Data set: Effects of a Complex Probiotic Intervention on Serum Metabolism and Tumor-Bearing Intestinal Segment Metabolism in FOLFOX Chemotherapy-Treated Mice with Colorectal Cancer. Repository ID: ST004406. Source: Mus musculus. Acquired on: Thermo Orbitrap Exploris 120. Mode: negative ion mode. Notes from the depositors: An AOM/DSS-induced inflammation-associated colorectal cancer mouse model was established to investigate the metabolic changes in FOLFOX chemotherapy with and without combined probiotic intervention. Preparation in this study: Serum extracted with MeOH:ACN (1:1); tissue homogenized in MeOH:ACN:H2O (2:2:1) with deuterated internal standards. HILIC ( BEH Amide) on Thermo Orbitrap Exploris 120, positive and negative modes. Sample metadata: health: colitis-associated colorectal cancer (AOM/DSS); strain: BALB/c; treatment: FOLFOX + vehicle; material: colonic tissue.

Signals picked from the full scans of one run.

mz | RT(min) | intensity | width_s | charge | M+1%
320.881 | 4.07 | 8.4e4 | 4 | - | -
292.820 | 4.07 | 8.4e4 | 3 | - | -
246.145 | 4.07 | 8.3e4 | 8 | - | -
251.979 | 4.07 | 7.7e4 | 5 | - | -
342.874 | 4.07 | 7.3e4 | 4 | - | -
254.902 | 4.07 | 6.6e4 | 6 | - | -
200.944 | 4.08 | 6.3e5 | 6 | - | -
270.924 | 4.08 | 4.9e5 | 3 | - | -
312.855 | 4.08 | 4.1e5 | 9 | - | -
181.937 | 4.08 | 3.9e5 | 6 | - | -
266.957 | 4.08 | 2.9e5 | 3 | - | -
208.937 | 4.08 | 2.8e5 | 5 | - | -
276.846 | 4.08 | 2.8e5 | 4 | - | -
309.855 | 4.08 | 2.7e5 | 7 | - | -
348.901 | 4.08 | 2.3e5 | 3 | - | -
196.894 | 4.08 | 2.3e5 | 4 | - | -
153.990 | 4.08 | 2.2e5 | 4 | - | -
177.003 | 4.08 | 2.2e5 | 12 | - | -
306.856 | 4.08 | 2.1e5 | 10 | - | -
314.945 | 4.08 | 2.0e5 | 10 | - | -
311.855 | 4.08 | 1.8e5 | 7 | - | -
260.953 | 4.08 | 1.6e5 | 7 | - | -
210.910 | 4.08 | 1.6e5 | 4 | - | -
392.922 | 4.08 | 1.5e5 | 7 | - | -
314.857 | 4.08 | 1.4e5 | 10 | - | -
240.870 | 4.08 | 1.4e5 | 23 | - | -
308.854 | 4.08 | 1.3e5 | 8 | - | -
268.916 | 4.08 | 1.3e5 | 5 | - | -
230.934 | 4.08 | 1.2e5 | 4 | - | -
242.936 | 4.08 | 1.0e5 | 6 | - | -
272.935 | 4.08 | 9.5e4 | 62 | - | -
314.895 | 4.08 | 9.2e4 | 6 | - | -
313.949 | 4.08 | 9.2e4 | 7 | - | -
404.043 | 4.08 | 8.8e4 | 7 | - | -
207.991 | 4.08 | 7.5e4 | 3 | - | -
358.931 | 4.08 | 7.5e4 | 5 | - | -
188.962 | 4.08 | 6.9e4 | 5 | - | -
197.911 | 4.08 | 6.8e4 | 7 | - | -
470.899 | 4.08 | 6.4e4 | 4 | - | -
254.874 | 4.08 | 6.2e4 | 8 | - | -
333.058 | 4.09 | 4.8e5 | 3 | - | -
346.055 | 4.09 | 4.5e5 | 6 | - | -
282.947 | 4.09 | 2.9e5 | 6 | - | -
310.854 | 4.09 | 2.6e5 | 9 | - | -
216.918 | 4.09 | 2.6e5 | 7 | - | -
298.921 | 4.09 | 2.4e5 | 7 | - | -
226.995 | 4.09 | 1.8e5 | 11 | - | -
225.007 | 4.09 | 1.7e5 | 2 | - | -
237.870 | 4.09 | 1.1e5 | 10 | - | -
238.900 | 4.09 | 1.1e5 | 6 | - | -
238.869 | 4.09 | 1.0e5 | 21 | - | -
192.987 | 4.09 | 9.8e4 | 7 | - | -
285.922 | 4.09 | 8.9e4 | 5 | - | -
301.896 | 4.09 | 7.9e4 | 9 | - | -
358.850 | 4.09 | 7.7e4 | 4 | - | -
342.955 | 4.09 | 7.4e4 | 7 | - | -
132.030 | 4.10 | 5.7e5 | 15 | - | -
415.065 | 4.10 | 3.3e5 | 3 | - | -
168.990 | 4.10 | 3.3e5 | 7 | - | -
314.964 | 4.10 | 2.2e5 | 10 | - | -
274.056 | 4.10 | 1.8e5 | 3 | - | -
276.930 | 4.10 | 1.7e5 | 25 | - | -
258.985 | 4.10 | 1.5e5 | 6 | - | -
390.980 | 4.10 | 1.4e5 | 16 | 1 | 19
290.954 | 4.10 | 1.3e5 | 8 | - | -
287.016 | 4.10 | 1.3e5 | 7 | - | -
273.882 | 4.10 | 1.2e5 | 26 | - | -
246.980 | 4.10 | 7.3e4 | 7 | - | -
266.939 | 4.10 | 6.5e4 | 5 | - | -
364.949 | 4.10 | 6.5e4 | 4 | - | -
272.882 | 4.12 | 5.5e5 | 27 | - | -
171.006 | 4.12 | 3.2e5 | 7 | - | -
613.138 | 4.12 | 3.2e5 | 3 | - | -
322.043 | 4.12 | 2.1e5 | 6 | - | -
118.998 | 4.12 | 1.9e5 | 4 | - | -
305.022 | 4.12 | 1.0e5 | 25 | - | -
235.991 | 4.12 | 7.9e4 | 13 | - | -
145.061 | 4.12 | 6.4e4 | 21 | - | -
154.975 | 4.13 | 2.3e5 | 4 | - | -
136.964 | 4.13 | 2.1e5 | 3 | - | -
621.084 | 4.13 | 1.1e5 | 3 | - | -
261.001 | 4.13 | 9.8e4 | 4 | - | -
210.028 | 4.14 | 4.0e5 | 3 | - | -
216.135 | 4.14 | 2.7e5 | 4 | - | -
210.991 | 4.14 | 2.6e5 | 3 | - | -
232.010 | 4.14 | 2.5e5 | 4 | - | -
319.006 | 4.14 | 1.6e5 | 6 | - | -
307.995 | 4.14 | 7.9e4 | 3 | - | -
104.035 | 4.14 | 6.6e4 | 36 | - | -
138.980 | 4.15 | 5.4e5 | 7 | - | -
291.082 | 4.15 | 3.5e5 | 4 | - | -
329.029 | 4.15 | 3.0e5 | 4 | - | -
115.003 | 4.15 | 2.9e5 | 29 | - | -
236.987 | 4.15 | 2.7e5 | 13 | - | -
281.014 | 4.15 | 2.6e5 | 27 | - | -
147.029 | 4.15 | 2.5e5 | 81 | - | -
260.040 | 4.15 | 2.1e5 | 3 | - | -
326.978 | 4.15 | 1.9e5 | 6 | - | -
566.122 | 4.15 | 1.3e5 | 4 | - | -
181.009 | 4.15 | 8.2e4 | 25 | - | -
242.006 | 4.15 | 8.2e4 | 4 | - | -
351.011 | 4.15 | 8.2e4 | 4 | - | -
88.984 | 4.15 | 7.9e4 | 7 | - | -
166.014 | 4.15 | 7.0e4 | 19 | - | -
306.988 | 4.15 | 6.6e4 | 5 | - | -
323.027 | 4.17 | 4.0e5 | 5 | 1 | 9
311.014 | 4.17 | 3.3e5 | 7 | - | -
235.008 | 4.17 | 2.4e5 | 32 | - | -
246.061 | 4.17 | 1.8e5 | 3 | - | -
604.208 | 4.17 | 1.7e5 | 6 | - | -
311.049 | 4.17 | 1.7e5 | 3 | - | -
211.000 | 4.17 | 1.5e5 | 7 | - | -
348.959 | 4.17 | 1.4e5 | 7 | - | -
232.129 | 4.17 | 1.2e5 | 5 | - | -
209.009 | 4.17 | 9.5e4 | 3 | - | -
340.988 | 4.17 | 8.7e4 | 10 | - | -
305.044 | 4.17 | 8.0e4 | 19 | - | -
642.155 | 4.17 | 6.5e4 | 4 | - | -
306.075 | 4.18 | 2.9e5 | 70 | 1 | 12
329.999 | 4.18 | 1.8e5 | 22 | - | -
226.011 | 4.18 | 1.7e5 | 8 | - | -
271.938 | 4.18 | 1.5e5 | 67 | 1 | 19
313.988 | 4.18 | 1.2e5 | 9 | - | -
192.911 | 4.18 | 1.1e5 | 27 | - | -
408.973 | 4.18 | 8.9e4 | 22 | - | -
361.065 | 4.18 | 8.9e4 | 4 | - | -
326.989 | 4.18 | 6.9e4 | 10 | - | -
337.081 | 4.19 | 5.3e5 | 4 | - | -
300.048 | 4.19 | 5.1e5 | 8 | 1 | 9
175.024 | 4.19 | 3.1e5 | 6 | - | -
359.063 | 4.19 | 1.3e5 | 4 | - | -
155.020 | 4.19 | 1.2e5 | 27 | - | -
236.023 | 4.19 | 1.1e5 | 4 | - | -
301.162 | 4.19 | 7.7e4 | 6 | - | -
463.009 | 4.19 | 7.1e4 | 22 | - | -
382.051 | 4.19 | 6.5e4 | 7 | - | -
445.052 | 4.20 | 2.1e5 | 3 | - | -
134.017 | 4.20 | 1.6e5 | 23 | - | -
244.022 | 4.20 | 1.2e5 | 8 | - | -
192.961 | 4.20 | 1.0e5 | 29 | - | -
174.992 | 4.20 | 8.8e4 | 19 | - | -
302.146 | 4.20 | 8.3e4 | 5 | - | -
354.060 | 4.21 | 3.0e5 | 3 | - | -
210.991 | 4.21 | 1.4e5 | 4 | - | -
445.006 | 4.21 | 1.2e5 | 5 | - | -
196.903 | 4.21 | 8.9e4 | 26 | - | -
376.042 | 4.21 | 8.0e4 | 3 | - | -
225.028 | 4.21 | 6.5e4 | 7 | - | -
369.020 | 4.23 | 3.9e5 | 6 | 1 | 11
451.024 | 4.23 | 9.7e4 | 7 | - | -
338.038 | 4.23 | 7.9e4 | 5 | - | -
88.984 | 4.23 | 7.5e4 | 4 | - | -
432.016 | 4.23 | 6.7e4 | 7 | - | -
459.015 | 4.23 | 6.5e4 | 7 | - | -
195.905 | 4.24 | 2.9e5 | 27 | 1 | 10
204.014 | 4.24 | 2.2e5 | 3 | - | -
146.045 | 4.24 | 1.7e5 | 19 | - | -
381.007 | 4.24 | 1.3e5 | 24 | - | -
384.994 | 4.24 | 1.2e5 | 6 | - | -
190.035 | 4.24 | 1.2e5 | 6 | - | -
273.156 | 4.24 | 1.1e5 | 9 | - | -
466.998 | 4.24 | 9.1e4 | 7 | - | -
444.903 | 4.24 | 9.0e4 | 25 | 1 | 31
437.033 | 4.24 | 7.7e4 | 7 | - | -
304.999 | 4.24 | 7.3e4 | 18 | - | -
192.972 | 4.24 | 7.2e4 | 23 | - | -
203.999 | 4.24 | 7.1e4 | 26 | - | -
262.952 | 4.25 | 7.6e5 | 25 | - | -
145.014 | 4.25 | 1.4e5 | 13 | - | -
236.953 | 4.25 | 1.2e5 | 22 | - | -
131.998 | 4.25 | 1.0e5 | 27 | - | -
283.974 | 4.25 | 9.5e4 | 65 | - | -
384.032 | 4.25 | 8.1e4 | 3 | - | -
339.926 | 4.25 | 7.6e4 | 25 | - | -
243.061 | 4.25 | 7.2e4 | 4 | - | -
356.170 | 4.25 | 6.4e4 | 22 | - | -
330.995 | 4.26 | 6.2e5 | 28 | 1 | 16
261.072 | 4.26 | 5.7e5 | 3 | - | -
209.975 | 4.26 | 5.6e5 | 32 | - | -
143.991 | 4.26 | 3.5e5 | 24 | - | -
254.014 | 4.26 | 3.1e5 | 20 | - | -
283.028 | 4.26 | 2.5e5 | 27 | 1 | 20
281.978 | 4.26 | 1.8e5 | 65 | - | -
312.985 | 4.26 | 1.7e5 | 43 | - | -
651.095 | 4.26 | 1.6e5 | 3 | - | -
274.975 | 4.26 | 1.1e5 | 22 | - | -
247.989 | 4.26 | 9.0e4 | 23 | - | -
218.005 | 4.26 | 7.5e4 | 38 | - | -
673.077 | 4.26 | 6.4e4 | 3 | - | -
235.953 | 4.28 | 7.1e5 | 19 | - | -
275.088 | 4.28 | 5.0e5 | 4 | 1 | 12
99.006 | 4.28 | 4.0e5 | 30 | - | -
482.100 | 4.28 | 2.1e5 | 4 | - | -
313.930 | 4.28 | 1.7e5 | 17 | - | -
223.019 | 4.28 | 1.6e5 | 27 | - | -
161.009 | 4.28 | 1.6e5 | 53 | - | -
205.035 | 4.28 | 1.2e5 | 14 | - | -
297.069 | 4.28 | 9.8e4 | 4 | - | -
312.105 | 4.28 | 7.3e4 | 6 | - | -
242.990 | 4.28 | 6.3e4 | 6 | - | -
282.974 | 4.29 | 7.4e5 | 65 | - | -
154.974 | 4.29 | 5.8e5 | 4 | - | -
196.975 | 4.29 | 5.4e5 | 3 | - | -
117.019 | 4.29 | 4.5e5 | 32 | - | -
247.056 | 4.29 | 2.1e5 | 3 | - | -
299.005 | 4.29 | 1.9e5 | 27 | - | -
170.978 | 4.29 | 1.2e5 | 25 | - | -
210.991 | 4.29 | 1.1e5 | 4 | - | -
166.975 | 4.29 | 1.1e5 | 5 | - | -
229.046 | 4.29 | 1.0e5 | 3 | - | -
212.969 | 4.29 | 7.9e4 | 34 | - | -
152.986 | 4.29 | 6.5e4 | 5 | - | -
101.980 | 4.30 | 3.7e5 | 25 | - | -
274.140 | 4.30 | 1.8e5 | 5 | - | -
211.971 | 4.30 | 1.1e5 | 30 | - | -
88.984 | 4.30 | 8.9e4 | 14 | - | -
263.951 | 4.30 | 7.2e4 | 27 | - | -
338.065 | 4.30 | 7.0e4 | 5 | - | -
196.994 | 4.30 | 6.8e4 | 25 | - | -
336.898 | 4.30 | 6.7e4 | 25 | - | -
158.993 | 4.32 | 5.4e5 | 4 | - | -
322.043 | 4.32 | 3.8e5 | 6 | - | -
426.020 | 4.32 | 3.0e5 | 23 | 1 | 13
254.899 | 4.32 | 9.1e4 | 4 | - | -
154.036 | 4.32 | 7.6e4 | 22 | - | -
200.965 | 4.33 | 4.6e5 | 27 | - | -
232.952 | 4.33 | 2.4e5 | 5 | - | -
244.969 | 4.33 | 1.9e5 | 5 | - | -
310.929 | 4.33 | 1.3e5 | 5 | - | -
214.941 | 4.33 | 9.7e4 | 4 | - | -
176.956 | 4.33 | 8.8e4 | 4 | - | -
258.959 | 4.33 | 7.3e4 | 4 | - | -
274.933 | 4.33 | 7.0e4 | 7 | - | -
628.068 | 4.33 | 6.3e4 | 3 | - | -
340.930 | 4.34 | 3.0e5 | 23 | 1 | 18
110.970 | 4.34 | 2.5e5 | 26 | - | -
203.023 | 4.34 | 1.9e5 | 35 | - | -
365.030 | 4.34 | 1.4e5 | 24 | - | -
448.003 | 4.34 | 7.0e4 | 10 | - | -
154.062 | 4.35 | 2.4e5 | 30 | - | -
289.032 | 4.35 | 2.2e5 | 8 | - | -
202.119 | 4.35 | 1.8e5 | 7 | - | -
232.924 | 4.35 | 7.1e4 | 26 | - | -
362.049 | 4.37 | 6.8e5 | 8 | 1 | 12
189.003 | 4.37 | 5.5e5 | 4 | - | -
337.054 | 4.37 | 6.9e4 | 5 | - | -
173.965 | 4.38 | 6.5e5 | 25 | - | -
172.957 | 4.38 | 3.4e5 | 26 | - | -
384.031 | 4.38 | 1.3e5 | 8 | - | -
289.114 | 4.38 | 1.1e5 | 4 | - | -
314.929 | 4.38 | 6.3e4 | 19 | - | -
87.008 | 4.39 | 2.0e5 | 71 | - | -
170.991 | 4.39 | 1.4e5 | 25 | - | -
640.138 | 4.39 | 1.3e5 | 3 | - | -
364.960 | 4.39 | 6.3e4 | 19 | - | -
219.977 | 4.40 | 1.2e5 | 33 | - | -
154.947 | 4.43 | 2.3e5 | 26 | - | -
341.025 | 4.43 | 1.0e5 | 12 | - | -
202.026 | 4.44 | 1.4e5 | 36 | - | -
447.061 | 4.44 | 1.4e5 | 8 | 1 | 22
378.980 | 4.44 | 8.6e4 | 10 | - | -
258.038 | 4.44 | 7.0e4 | 11 | - | -
278.928 | 4.44 | 6.9e4 | 25 | - | -
425.079 | 4.47 | 7.2e5 | 16 | 1 | 16
282.957 | 4.47 | 1.8e5 | 21 | - | -
380.934 | 4.47 | 1.0e5 | 17 | - | -
467.065 | 4.48 | 1.0e5 | 4 | - | -
342.965 | 4.48 | 6.6e4 | 14 | - | -
478.056 | 4.49 | 6.6e4 | 3 | - | -
222.014 | 4.50 | 3.3e5 | 7 | - | -
224.989 | 4.50 | 1.8e5 | 6 | - | -
337.039 | 4.50 | 1.2e5 | 49 | - | -
304.017 | 4.50 | 9.6e4 | 6 | - | -
341.972 | 4.51 | 1.7e5 | 7 | - | -
303.012 | 4.51 | 1.2e5 | 6 | - | -
379.929 | 4.53 | 2.2e5 | 8 | - | -
275.943 | 4.53 | 1.8e5 | 8 | - | -
373.921 | 4.53 | 1.5e5 | 8 | - | -
400.988 | 4.53 | 1.3e5 | 5 | - | -
356.999 | 4.53 | 1.2e5 | 16 | - | -
217.988 | 4.53 | 1.0e5 | 6 | - | -
251.988 | 4.53 | 1.0e5 | 8 | - | -
399.902 | 4.53 | 7.7e4 | 6 | - | -
371.948 | 4.53 | 7.0e4 | 7 | - | -
224.920 | 4.53 | 6.7e4 | 29 | - | -
422.971 | 4.53 | 6.3e4 | 4 | - | -
259.970 | 4.54 | 6.5e5 | 8 | - | -
237.988 | 4.54 | 6.4e5 | 8 | - | -
357.946 | 4.54 | 4.8e5 | 7 | - | -
477.906 | 4.54 | 1.6e5 | 8 | - | -
395.903 | 4.54 | 1.4e5 | 9 | - | -
90.992 | 4.54 | 1.2e5 | 68 | - | -
258.985 | 4.54 | 1.1e5 | 11 | - | -
328.905 | 4.54 | 1.1e5 | 39 | - | -
297.954 | 4.54 | 1.0e5 | 8 | - | -
281.030 | 4.54 | 8.7e4 | 5 | - | -
100.933 | 4.54 | 8.3e4 | 63 | - | -
254.900 | 4.54 | 7.8e4 | 9 | - | -
319.979 | 4.54 | 7.2e4 | 8 | - | -
515.860 | 4.54 | 6.5e4 | 8 | - | -
208.946 | 4.55 | 1.8e5 | 35 | - | -
455.925 | 4.55 | 1.6e5 | 9 | - | -
591.855 | 4.55 | 7.9e4 | 10 | - | -
499.888 | 4.55 | 7.5e4 | 8 | - | -
165.019 | 4.56 | 8.3e5 | 72 | 1 | 9
400.027 | 4.56 | 4.0e5 | 2 | - | -
554.121 | 4.56 | 1.5e5 | 5 | - | -
493.880 | 4.56 | 9.6e4 | 8 | - | -
471.897 | 4.56 | 7.2e4 | 9 | - | -
497.879 | 4.56 | 6.9e4 | 10 | - | -
335.965 | 4.56 | 6.7e4 | 8 | - | -
230.529 | 4.56 | 6.4e4 | 3 | - | -
462.065 | 4.57 | 1.7e5 | 3 | - | -
649.098 | 4.57 | 1.1e5 | 3 | - | -
667.062 | 4.57 | 9.0e4 | 5 | - | -
575.883 | 4.57 | 8.9e4 | 9 | - | -
829.078 | 4.57 | 8.4e4 | 4 | - | -
747.074 | 4.57 | 7.6e4 | 4 | - | -
709.119 | 4.58 | 4.2e5 | 5 | 1 | 24
305.068 | 4.58 | 4.1e5 | 5 | 2 | 31
633.125 | 4.58 | 2.8e5 | 5 | - | -
731.101 | 4.58 | 1.7e5 | 5 | 1 | 32
523.056 | 4.58 | 1.3e5 | 16 | - | -
112.012 | 4.58 | 9.7e4 | 32 | - | -
191.030 | 4.60 | 3.1e5 | 34 | - | -
553.900 | 4.60 | 6.6e4 | 10 | - | -
191.028 | 4.61 | 2.9e5 | 40 | - | -
165.040 | 4.61 | 2.2e5 | 44 | - | -
347.001 | 4.61 | 7.6e4 | 13 | - | -
148.043 | 4.61 | 6.3e4 | 116 | - | -
238.980 | 4.62 | 1.1e5 | 47 | - | -
168.042 | 4.63 | 4.8e5 | 8 | - | -
392.071 | 4.63 | 1.5e5 | 4 | - | -
362.037 | 4.63 | 1.1e5 | 8 | - | -
519.030 | 4.63 | 7.6e4 | 8 | - | -
258.926 | 4.63 | 7.2e4 | 33 | - | -
306.923 | 4.63 | 6.8e4 | 19 | - | -
310.977 | 4.63 | 6.6e4 | 27 | - | -
421.053 | 4.63 | 6.6e4 | 4 | - | -
242.079 | 4.64 | 8.7e5 | 8 | 1 | 8
475.988 | 4.64 | 4.2e5 | 7 | - | -
89.991 | 4.64 | 3.2e5 | 68 | - | -
378.012 | 4.64 | 2.9e5 | 7 | - | -
497.971 | 4.64 | 2.8e5 | 9 | - | -
184.985 | 4.64 | 2.4e5 | 19 | - | -
399.993 | 4.64 | 2.3e5 | 8 | - | -
715.905 | 4.64 | 8.9e4 | 7 | - | -
617.928 | 4.64 | 8.8e4 | 9 | - | -
535.926 | 4.64 | 8.4e4 | 8 | - | -
611.919 | 4.64 | 7.9e4 | 9 | - | -
280.035 | 4.65 | 5.5e5 | 8 | 1 | 7
209.029 | 4.65 | 3.3e5 | 47 | - | -
573.964 | 4.65 | 1.8e5 | 7 | - | -
88.984 | 4.65 | 1.2e5 | 15 | - | -
513.944 | 4.65 | 9.3e4 | 8 | - | -
415.967 | 4.65 | 9.2e4 | 7 | - | -
330.869 | 4.65 | 7.8e4 | 28 | - | -
481.997 | 4.65 | 7.3e4 | 9 | - | -
633.901 | 4.65 | 6.3e4 | 7 | - | -
595.947 | 4.66 | 2.1e5 | 8 | - | -
296.981 | 4.66 | 1.2e5 | 11 | - | -
519.953 | 4.66 | 9.5e4 | 9 | - | -
252.941 | 4.66 | 6.3e4 | 13 | - | -
428.856 | 4.67 | 2.8e5 | 16 | - | -
693.923 | 4.67 | 1.2e5 | 7 | - | -
458.851 | 4.67 | 8.7e4 | 17 | - | -
292.922 | 4.69 | 8.3e5 | 13 | - | -
276.938 | 4.69 | 1.3e5 | 47 | - | -
344.878 | 4.69 | 6.4e4 | 45 | - | -
194.937 | 4.70 | 7.1e5 | 16 | - | -
412.882 | 4.70 | 6.8e5 | 16 | - | -
338.987 | 4.70 | 4.1e5 | 19 | - | -
532.841 | 4.70 | 2.5e5 | 16 | - | -
158.925 | 4.70 | 2.4e5 | 21 | - | -
534.803 | 4.70 | 1.5e5 | 14 | - | -
296.894 | 4.70 | 1.0e5 | 31 | - | -
288.986 | 4.70 | 1.0e5 | 9 | - | -
217.015 | 4.70 | 8.7e4 | 21 | - | -
423.160 | 4.70 | 7.6e4 | 19 | - | -
334.878 | 4.71 | 5.9e5 | 15 | - | -
330.879 | 4.71 | 4.0e5 | 26 | - | -
191.010 | 4.71 | 3.1e5 | 32 | - | -
312.941 | 4.71 | 1.7e5 | 14 | - | -
630.816 | 4.71 | 1.2e5 | 12 | - | -
330.951 | 4.71 | 1.2e5 | 17 | - | -
646.789 | 4.71 | 9.8e4 | 14 | - | -
414.845 | 4.71 | 9.6e4 | 12 | - | -
526.830 | 4.71 | 9.6e4 | 13 | - | -
98.973 | 4.71 | 8.0e4 | 27 | - | -
352.889 | 4.71 | 7.2e4 | 16 | - | -
196.950 | 4.71 | 6.9e4 | 19 | - | -
670.735 | 4.71 | 6.7e4 | 14 | - | -
434.865 | 4.72 | 3.7e5 | 25 | - | -
314.893 | 4.72 | 1.7e5 | 36 | - | -
512.821 | 4.72 | 1.6e5 | 10 | - | -
378.885 | 4.72 | 6.6e4 | 17 | - | -
548.814 | 4.73 | 2.5e5 | 17 | - | -
272.926 | 4.73 | 8.8e4 | 13 | - | -
274.903 | 4.73 | 7.5e4 | 45 | - | -
214.891 | 4.73 | 7.3e4 | 31 | - | -
